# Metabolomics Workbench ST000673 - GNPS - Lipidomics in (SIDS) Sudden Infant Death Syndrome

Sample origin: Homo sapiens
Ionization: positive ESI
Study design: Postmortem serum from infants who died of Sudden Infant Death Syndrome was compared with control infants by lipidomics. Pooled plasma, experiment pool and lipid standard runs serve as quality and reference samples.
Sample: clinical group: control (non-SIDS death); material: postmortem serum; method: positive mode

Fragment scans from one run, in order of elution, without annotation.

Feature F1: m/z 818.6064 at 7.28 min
184.0727 146
633.5829 6
635.5342 16
656.6184 12
758.4988 25
759.5268 52
760.5846 156
811.6117 7
818.6031 999

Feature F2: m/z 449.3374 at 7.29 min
59.0632 710
97.0668 11
366.1846 17
432.1693 12
449.3342 999

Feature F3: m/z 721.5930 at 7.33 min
184.0735 36
253.2524 15
254.2552 10
328.2932 10
579.5333 149
580.5353 999

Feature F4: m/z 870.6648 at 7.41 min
184.0730 103
812.6127 999
870.6570 324

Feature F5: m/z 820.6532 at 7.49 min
184.0729 147
762.5983 999

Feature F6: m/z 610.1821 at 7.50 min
221.0837 73
266.9992 80
281.0505 91
311.2583 101
339.2885 134
355.0693 486
400.9821 47
415.0347 37
575.5026 222
610.1830 999

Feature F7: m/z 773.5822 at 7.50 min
184.0731 999
185.0772 44
579.5387 26
601.5082 78
632.5685 112
725.5076 94
755.6348 40
762.5953 747
763.6039 87

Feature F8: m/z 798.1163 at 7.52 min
184.0731 999
185.0759 116
725.4979 125
762.5967 384
784.5801 758
785.5818 302
785.6599 107
788.6080 362
789.6194 276
798.1219 153

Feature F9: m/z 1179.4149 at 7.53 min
763.6137 253
784.5798 999
785.5872 749
786.5850 416
788.6140 480
808.5880 307
810.5960 921
811.5881 392
811.6614 214
833.6392 225

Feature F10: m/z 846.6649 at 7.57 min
184.0728 114
788.6134 999
846.6608 265

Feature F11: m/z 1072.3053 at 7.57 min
281.0505 67
341.0162 63
355.0691 232
371.1007 228
429.0872 165
445.1191 172
503.1058 80
519.1365 33
1037.2639 180
1072.3007 999

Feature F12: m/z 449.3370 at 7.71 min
59.0630 658
350.3506 11
410.3138 17
419.3135 75
419.3315 17
449.3374 999

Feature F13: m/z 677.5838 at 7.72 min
59.0644 221
579.5331 382
579.5712 13
616.1640 108
617.1714 581
677.5839 999

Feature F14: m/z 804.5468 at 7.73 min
184.0706 43
385.2727 999
413.2605 46
414.2684 60
420.3220 533
508.2746 72
621.4827 100
663.5663 253
745.4754 135
746.5935 68

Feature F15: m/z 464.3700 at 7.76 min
74.0982 727
343.0122 136
381.2322 72
413.7933 87
429.3858 76
447.0998 104
447.3311 207
447.3550 78
447.3640 130
464.3759 999

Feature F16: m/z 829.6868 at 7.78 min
59.0622 97
184.0742 999
769.5204 246
769.6035 131
770.4653 115
810.5810 289
811.5888 226
821.6313 109
822.6415 242
823.6515 289

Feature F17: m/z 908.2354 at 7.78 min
267.0000 24
281.0499 53
297.0852 21
341.0169 66
355.0693 200
371.1008 222
429.0900 101
445.1202 141
519.1414 20
908.2367 999

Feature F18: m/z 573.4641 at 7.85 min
59.0633 209
538.5168 18
573.4595 999

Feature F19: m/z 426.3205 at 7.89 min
88.1131 21
162.9457 115
184.0693 13
222.0214 28
264.2578 47
264.2750 39
374.3842 19
404.3104 45
417.3055 109
426.3186 999

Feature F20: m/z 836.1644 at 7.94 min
184.0721 39
612.6064 45
652.5967 777
653.5973 384
776.5882 999
777.5929 719
833.9518 25
836.1708 143

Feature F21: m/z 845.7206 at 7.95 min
184.0733 187
758.5795 18
769.6465 13
785.5707 10
786.5450 18
787.6006 68
787.6667 999
845.7180 227

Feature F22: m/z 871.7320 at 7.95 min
184.0735 176
795.6672 12
811.6530 23
812.5615 15
813.6805 999
871.7306 161

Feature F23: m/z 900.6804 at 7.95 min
184.0722 131
543.2830 6
813.6787 217
842.6459 5
900.6795 999

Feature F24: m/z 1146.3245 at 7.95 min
281.0513 49
341.0177 50
355.0696 169
371.1009 160
429.0893 145
445.1199 118
503.1069 50
519.1394 21
1111.2863 137
1146.3218 999

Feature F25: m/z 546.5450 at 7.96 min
89.0603 117
133.0884 27
151.0949 431
333.3017 13
347.3133 17
546.5455 999

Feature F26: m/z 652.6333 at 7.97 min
59.0637 100
355.2857 334
407.3229 95
409.3315 155
435.3463 317
437.3622 233
463.3725 193
491.4123 146
519.4376 282
652.6306 999

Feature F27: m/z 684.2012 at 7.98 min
147.0654 16
207.0319 28
221.0838 61
266.9990 23
281.0507 40
341.0173 210
355.0699 133
400.9842 25
429.0876 312
684.1994 999

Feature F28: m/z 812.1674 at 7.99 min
184.0725 999
751.5722 160
752.5799 244
776.5877 182
787.6670 608
788.6174 141
788.6666 511
809.6465 789
810.6475 657
812.1618 450

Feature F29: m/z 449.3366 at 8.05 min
59.0636 743
366.1776 10
405.0254 11
414.2809 11
419.3394 38
428.8271 16
449.3383 999

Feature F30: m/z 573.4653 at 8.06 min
59.0638 255
133.0911 14
252.9769 19
261.1128 14
573.4630 999

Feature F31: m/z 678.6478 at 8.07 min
59.0623 104
379.2841 116
381.2971 115
383.3159 241
461.3602 208
463.3803 67
489.3906 103
517.4231 258
661.5356 133
678.6471 999

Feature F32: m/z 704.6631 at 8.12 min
59.0633 102
60.0809 5
184.0740 202
185.0749 32
307.2306 12
628.6169 22
669.5907 18
704.6602 999

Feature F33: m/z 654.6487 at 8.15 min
59.0624 109
247.2316 18
264.2686 18
313.2703 10
410.3352 17
467.3972 12
553.4519 13
553.4741 10
578.5912 27
654.6470 999

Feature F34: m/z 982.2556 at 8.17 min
281.0489 46
297.0810 16
341.0166 53
355.0696 176
371.1003 203
429.0871 91
445.1176 141
503.1030 18
519.1368 29
982.2515 999

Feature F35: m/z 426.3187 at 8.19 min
88.1141 94
102.1247 38
162.9479 145
184.0750 81
222.0129 44
241.1447 46
372.8890 43
409.3649 83
417.3202 157
426.3176 999

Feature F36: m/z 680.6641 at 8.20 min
435.3462 39
437.3557 45
438.3735 63
439.3730 65
465.3863 45
493.4181 57
495.2648 198
551.3253 160
607.3916 240
663.4503 999

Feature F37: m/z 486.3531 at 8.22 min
59.0617 27
88.1124 233
100.1149 35
399.2502 114
426.3157 54
486.3522 999

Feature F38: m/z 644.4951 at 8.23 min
89.0599 16
133.0855 49
175.0941 11
177.1128 37
221.1388 21
397.2413 11
459.2756 119
459.3059 9
627.4777 24
644.4932 999

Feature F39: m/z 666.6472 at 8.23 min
59.0640 54
342.3100 124
421.3307 69
547.4583 73
631.5422 72
631.5705 156
648.6274 213
649.5411 71
649.5656 58
666.6439 999

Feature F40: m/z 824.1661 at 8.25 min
184.0715 254
640.5963 680
641.5931 308
764.5846 999
765.5923 873
809.6407 124
811.6675 193
812.6293 94
812.6730 102
824.1686 162

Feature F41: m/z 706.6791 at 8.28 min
59.0656 63
184.0723 107
409.3194 51
465.3674 36
490.3971 59
491.3925 68
519.4344 35
629.5273 109
648.6316 64
706.6780 999

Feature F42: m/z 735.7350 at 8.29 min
88.1141 225
184.0729 999
185.0744 249
370.3627 87
618.6126 187
630.5963 95
636.6194 114
648.6189 229
648.6440 144
733.2310 82

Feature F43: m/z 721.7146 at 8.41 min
59.0639 230
74.0979 49
264.2672 307
580.5388 158
586.5853 75
604.5983 999
622.6093 300
630.6164 301
648.6267 73
721.7122 523

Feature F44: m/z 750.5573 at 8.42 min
88.1135 314
102.1300 21
617.1700 26
630.6109 67
631.6190 25
632.6255 15
633.6172 26
648.6199 30
649.6286 20
750.5552 999

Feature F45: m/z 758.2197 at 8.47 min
147.0653 25
207.0315 20
221.0836 49
281.0511 224
341.0180 101
355.0696 76
415.0361 79
429.0878 127
503.1070 185
758.2187 999

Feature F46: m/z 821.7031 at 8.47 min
59.0631 19
184.0728 13
638.6375 61
761.5317 14
762.5482 13
762.6268 127
763.6103 16
786.6658 19
804.5634 16
821.6995 999

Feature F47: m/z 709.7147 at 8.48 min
59.0645 57
88.1136 195
264.2625 32
466.3859 26
491.3912 24
604.6074 152
622.6239 71
632.6185 44
692.4959 17
709.7072 999

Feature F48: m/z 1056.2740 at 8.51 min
266.9976 16
281.0505 35
341.0161 47
355.0688 158
371.1002 211
429.0860 101
445.1191 145
503.1085 22
519.1360 29
1056.2709 999

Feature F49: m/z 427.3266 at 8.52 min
57.0749 22
88.1162 53
162.9470 157
222.0195 69
240.0316 41
264.2673 32
388.7818 26
410.3966 107
418.3214 306
427.3230 999

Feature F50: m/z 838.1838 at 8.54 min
654.6122 660
655.6132 427
778.6049 999
779.6089 875
838.1791 246

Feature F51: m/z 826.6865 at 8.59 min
88.1136 58
184.0729 305
517.4225 63
646.6426 55
654.6141 117
767.6028 90
778.6042 257
808.7029 108
815.6957 999
816.7097 91

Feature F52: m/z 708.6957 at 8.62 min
59.0627 140
464.3796 106
465.3835 142
466.3961 93
467.3997 108
491.3970 68
492.4075 89
493.4187 97
521.4433 80
708.6940 999

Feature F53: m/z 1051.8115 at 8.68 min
413.2649 332
627.5205 18
627.5408 23
661.5353 999
737.5590 12
739.5497 14
835.6285 17
1034.7852 50
1034.8372 15
1051.8129 638

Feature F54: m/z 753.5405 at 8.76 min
88.1133 190
89.1171 27
466.3940 7
494.4371 6
522.4674 7
550.5104 7
570.5129 12
694.5112 17
694.5371 6
753.5425 999

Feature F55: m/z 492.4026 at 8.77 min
60.0845 41
101.1122 34
102.1288 999
149.0267 39
251.0448 33
307.1037 23
363.1709 178
391.2759 76
475.2980 161
492.4063 463

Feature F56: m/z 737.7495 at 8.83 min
88.1132 268
264.2694 44
487.3742 14
511.3703 28
579.5337 19
620.6325 29
632.6326 212
638.6408 45
650.6426 98
737.7460 999

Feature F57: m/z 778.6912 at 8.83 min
88.1130 296
221.0462 31
473.3274 44
491.4155 9
519.4431 13
575.5026 9
725.6106 19
743.6154 137
761.6281 23
778.6831 999

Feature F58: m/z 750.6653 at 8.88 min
59.0636 192
88.1127 128
264.2680 141
265.2707 109
615.6252 133
632.6364 232
633.6378 999
650.6442 67
651.6480 323
709.3771 229

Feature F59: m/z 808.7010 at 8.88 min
463.3757 893
487.3773 432
535.4333 182
541.4244 163
565.4226 471
567.4379 999
591.4996 232
593.4524 353
748.6095 425
791.6248 272

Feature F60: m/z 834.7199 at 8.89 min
281.0486 138
355.0689 341
356.0708 218
357.0663 269
521.4550 306
535.4329 319
537.4484 137
617.5132 390
817.6910 272
834.7078 999

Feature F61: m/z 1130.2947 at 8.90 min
266.9966 11
281.0497 27
341.0177 31
355.0689 107
371.0993 156
429.0873 75
445.1189 108
503.1071 15
519.1402 22
1130.2910 999

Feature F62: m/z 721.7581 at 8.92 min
88.1136 360
184.0718 174
477.3929 197
478.3964 177
506.4300 181
580.5387 791
606.5569 189
634.6519 163
703.6808 669
721.7543 999

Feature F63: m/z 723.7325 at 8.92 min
74.0980 128
264.2690 117
506.4254 50
517.4255 74
523.4358 77
608.5613 88
614.6163 46
632.6320 473
650.6433 218
723.7270 999

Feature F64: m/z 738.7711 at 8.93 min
88.1134 999
89.1164 116
441.3826 123
442.3843 135
519.4342 138
520.4365 228
521.4370 255
633.6373 654
651.6458 327
703.5873 147

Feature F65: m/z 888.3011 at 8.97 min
573.4785 138
573.4966 104
575.5015 95
599.5110 275
601.5131 150
787.5961 263
815.6785 227
853.7202 999
871.7219 91
888.3099 511

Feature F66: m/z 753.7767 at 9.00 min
102.1283 368
634.6460 172
636.6603 89
641.5079 144
652.6579 470
653.6647 97
654.6675 226
694.5111 69
712.3842 69
753.7747 999

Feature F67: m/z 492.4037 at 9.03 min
60.0841 23
102.1290 999
251.0437 24
307.1032 28
325.2176 22
363.1701 75
419.2261 50
419.2478 23
475.2979 120
492.4029 516

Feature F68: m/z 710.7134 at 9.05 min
183.1737 21
411.3466 156
437.3657 15
439.3773 377
465.3907 100
467.4084 50
493.4243 999
521.4543 247
549.4890 24
693.6008 18

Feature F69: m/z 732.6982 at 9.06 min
88.1128 131
133.0894 12
184.0726 176
465.4015 22
489.4030 23
491.4196 33
547.3302 95
674.6396 18
715.5262 21
732.6979 999

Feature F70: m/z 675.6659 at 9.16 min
360.3517 334
640.6260 999
658.6396 29
675.6649 100

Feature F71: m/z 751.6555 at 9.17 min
59.0631 127
88.1134 16
507.4293 7
508.4364 8
509.4412 6
521.4452 7
535.4641 7
716.6998 6
751.6524 999

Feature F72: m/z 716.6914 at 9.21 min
59.0631 192
438.3667 5
460.3382 9
601.5217 7
714.3184 8
714.4220 7
716.6917 999

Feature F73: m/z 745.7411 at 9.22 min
88.0771 50
88.1132 422
184.0751 8
641.6296 6
685.6164 12
745.7388 999

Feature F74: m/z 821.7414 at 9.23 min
101.1134 42
102.1290 235
103.1327 33
473.3286 40
474.3351 30
734.5706 107
761.5837 55
761.6060 44
804.6691 59
821.7294 999

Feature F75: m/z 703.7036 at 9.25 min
184.0729 999
481.4449 40
503.4006 68
591.4967 44
605.5546 45
642.6388 262
668.6364 31

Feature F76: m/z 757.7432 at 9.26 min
100.1132 293
281.0503 31
337.2379 78
338.2434 70
355.0667 25
415.0315 18
429.0864 26
696.5883 22
697.5882 274
757.7461 999

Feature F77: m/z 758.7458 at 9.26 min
100.1131 136
184.0728 999
503.1056 38
698.5969 38
758.7462 761

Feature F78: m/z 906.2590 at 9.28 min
221.0840 50
281.0505 62
295.1023 20
341.0172 76
355.0700 178
415.0355 17
429.0883 261
503.1047 25
889.2291 18
906.2558 999

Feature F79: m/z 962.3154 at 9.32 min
74.0990 99
767.5934 35
767.6219 56
768.6050 61
817.6177 70
875.7230 64
902.4631 41
904.7104 49
945.7968 66
962.3215 999

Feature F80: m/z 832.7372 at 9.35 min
88.0758 8
88.1134 414
519.4396 29
521.4548 181
545.4545 34
547.4716 35
549.4865 19
589.4822 10
815.6752 35
832.7316 999

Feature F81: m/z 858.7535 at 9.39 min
88.1136 270
545.4550 39
547.4702 215
549.4849 10
573.4902 10
575.5048 26
763.5031 16
793.5479 18
841.6877 40
858.7457 999

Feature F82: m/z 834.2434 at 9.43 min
221.0867 28
281.0485 31
283.0469 32
355.0668 97
356.0725 63
357.0647 83
521.4507 48
522.4630 27
547.4654 22
834.2331 999

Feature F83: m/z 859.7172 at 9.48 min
88.1135 999
89.1174 121
547.4698 292
548.4706 455
550.4920 98
616.4973 93
758.5677 102
786.6063 69
794.5389 57
842.6917 171

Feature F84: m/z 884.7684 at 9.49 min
88.1129 164
573.4842 141
575.5033 113
597.4858 16
601.5157 42
625.5152 11
783.5806 13
849.6974 13
867.7026 55
884.7614 999

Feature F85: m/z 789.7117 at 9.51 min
467.4084 414
468.4122 554
520.4415 237
521.4558 409
522.4595 829
545.4540 437
546.4598 999
547.4717 349
548.4742 785
772.6533 289

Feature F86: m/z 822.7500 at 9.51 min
74.0985 38
100.1123 12
101.1151 10
102.1279 275
184.0726 11
735.5843 16
745.6078 10
787.6343 12
805.6543 10
822.7449 999

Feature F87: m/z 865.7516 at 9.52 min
311.2552 218
519.4396 688
520.4427 999
543.4391 573
544.4427 932
598.4866 239
622.4888 593
624.5037 353
650.5198 268
848.6812 633

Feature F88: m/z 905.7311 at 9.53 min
59.0638 36
184.0703 21
281.0504 10
341.0202 17
355.0725 44
429.0873 54
820.6470 80
845.6103 226
846.6313 14
905.7231 999

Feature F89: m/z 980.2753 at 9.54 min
221.0835 72
281.0504 152
295.1025 32
341.0171 81
355.0689 162
415.0359 47
429.0871 237
503.1058 205
963.2477 42
980.2713 999

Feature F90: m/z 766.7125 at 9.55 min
467.4040 406
468.4123 471
469.4148 396
520.4432 371
521.4490 725
522.4587 785
523.4619 999
548.4731 360
549.4781 723
551.4928 345

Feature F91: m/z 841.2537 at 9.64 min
311.2579 145
519.4395 999
520.4426 843
597.4863 328
598.4886 336
599.5012 215
600.5029 259
625.5149 224
626.5182 266
824.6810 387

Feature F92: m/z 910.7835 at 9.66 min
88.1139 187
313.2715 18
521.4507 10
589.4786 23
597.4836 9
599.4986 178
623.5010 10
875.7115 9
893.7189 51
910.7713 999

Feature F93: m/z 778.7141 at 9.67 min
479.4090 637
481.4232 854
493.4232 359
505.4233 384
507.4396 500
519.4402 753
521.4555 409
535.4705 737
561.4861 999
743.6193 518

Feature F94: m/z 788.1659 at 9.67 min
184.0722 999
185.0729 72
233.1930 57
491.4059 55
521.4490 118
545.4537 317
547.4521 178
547.4783 58
771.6534 69
786.0720 53

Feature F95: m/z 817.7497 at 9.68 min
518.4274 617
520.4424 615
522.4585 435
546.4586 496
573.4863 459
574.4891 999
576.5046 726
600.5055 507
602.5197 842
800.6821 500

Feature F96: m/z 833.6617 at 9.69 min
59.0629 33
60.0833 9
184.0742 10
355.0688 28
356.0681 20
650.5182 20
760.5854 23
774.5206 16
821.6624 17
833.6620 999

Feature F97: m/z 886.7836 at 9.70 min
88.1138 247
573.4838 13
575.5020 373
577.5176 35
587.4644 9
603.5323 41
613.4792 13
851.7080 8
869.7166 78
886.7744 999

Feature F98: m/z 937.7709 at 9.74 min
88.1138 999
89.1171 99
616.5006 59
624.4998 98
625.5162 246
626.5220 536
850.6705 72
871.6697 91
877.6129 77
920.7344 283

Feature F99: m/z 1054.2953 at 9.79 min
221.0838 72
281.0502 116
341.0166 52
355.0682 235
415.0347 36
429.0872 151
503.1052 134
577.1234 40
1037.2645 53
1054.2864 999

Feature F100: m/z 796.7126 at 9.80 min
495.4309 67
496.4337 88
497.4397 89
521.4466 69
522.4506 94
523.4562 90
577.5055 69
578.5109 107
579.5125 82
796.7167 999

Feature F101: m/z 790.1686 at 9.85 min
184.0735 340
491.4044 271
493.4196 232
517.4202 165
519.4316 139
545.4527 120
547.4680 999
549.4833 291
573.4866 187
605.5565 140

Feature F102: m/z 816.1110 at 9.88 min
184.0729 999
185.0730 159
495.4323 143
495.4505 145
519.4320 267
543.4312 182
545.4349 122
573.4706 396
575.5024 582
799.6481 147

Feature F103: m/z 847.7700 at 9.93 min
546.4552 309
547.4605 614
548.4681 803
549.4766 808
550.4813 685
601.5076 452
602.5139 834
603.5219 962
604.5248 999
830.7161 650

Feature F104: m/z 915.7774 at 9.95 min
88.1137 999
89.1161 112
355.0712 35
601.5067 47
602.5109 51
603.5311 337
604.5333 672
849.6856 33
880.7524 39
898.7475 168

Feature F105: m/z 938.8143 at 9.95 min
88.0776 7
88.1130 135
547.4687 5
623.4936 12
625.5128 9
627.5266 43
921.7223 10
921.7659 15
938.8054 999

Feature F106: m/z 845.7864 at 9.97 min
545.4562 418
546.4590 692
547.4712 217
548.4749 390
550.4909 238
601.5176 488
602.5205 999
603.5339 366
604.5356 830
828.7139 332

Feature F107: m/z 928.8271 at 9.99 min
100.1147 15
102.1290 202
761.5120 12
817.5115 13
831.5250 24
847.5556 14
863.5792 16
893.6396 13
911.7408 13
928.8228 999

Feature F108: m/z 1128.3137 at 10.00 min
221.0846 61
281.0512 76
295.1029 32
341.0175 45
355.0694 174
429.0878 195
503.1070 81
577.1251 26
1111.2837 65
1128.3080 999

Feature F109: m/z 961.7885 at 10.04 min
59.0640 34
521.4550 10
799.6791 15
876.7144 51
901.6787 202
903.7327 19
926.7869 17
944.7908 24
958.7432 10
961.7889 999

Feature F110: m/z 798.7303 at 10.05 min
497.4411 100
498.4499 102
523.4630 97
524.4636 146
525.4680 102
553.5046 57
579.5239 62
580.5270 95
581.5279 89
798.7346 999

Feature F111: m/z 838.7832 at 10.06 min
59.0630 12
88.1133 194
521.4541 24
550.5047 11
551.4890 10
578.5247 13
761.4980 20
791.5500 38
821.7538 33
838.7769 999

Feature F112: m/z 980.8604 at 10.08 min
102.1283 166
281.0499 109
341.0170 69
355.0689 152
429.0909 131
430.0942 85
503.1080 132
504.1059 133
963.7294 146
980.8509 999

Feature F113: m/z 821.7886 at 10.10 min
521.4526 629
522.4554 883
524.4716 546
547.4685 506
548.4713 825
550.4878 396
576.5028 599
577.5150 542
578.5169 999
604.5338 604

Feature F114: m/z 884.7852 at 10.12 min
563.5020 409
580.8243 724
581.8326 492
585.4849 823
587.5027 796
589.5148 913
597.4866 418
599.5026 690
866.8250 899
867.7397 999

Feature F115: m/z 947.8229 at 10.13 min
339.2895 162
340.2912 85
601.5159 122
602.5200 224
624.5038 112
625.5159 552
626.5192 999
647.5002 79
648.5032 170
930.7589 343

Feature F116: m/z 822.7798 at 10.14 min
521.4509 72
522.4579 141
523.4617 145
547.4699 46
548.4729 162
549.4767 186
551.4930 31
577.5143 140
578.5206 357
579.5225 999

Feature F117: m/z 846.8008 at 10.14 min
339.2890 164
547.4684 952
549.4846 769
551.5037 108
573.4845 649
575.5002 644
577.5162 272
601.5155 691
603.5304 999
829.7251 338

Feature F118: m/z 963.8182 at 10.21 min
59.0629 43
601.5295 10
878.7206 92
903.7372 106
905.7332 55
905.7729 9
928.7311 8
928.7776 15
946.8060 7
963.8073 999
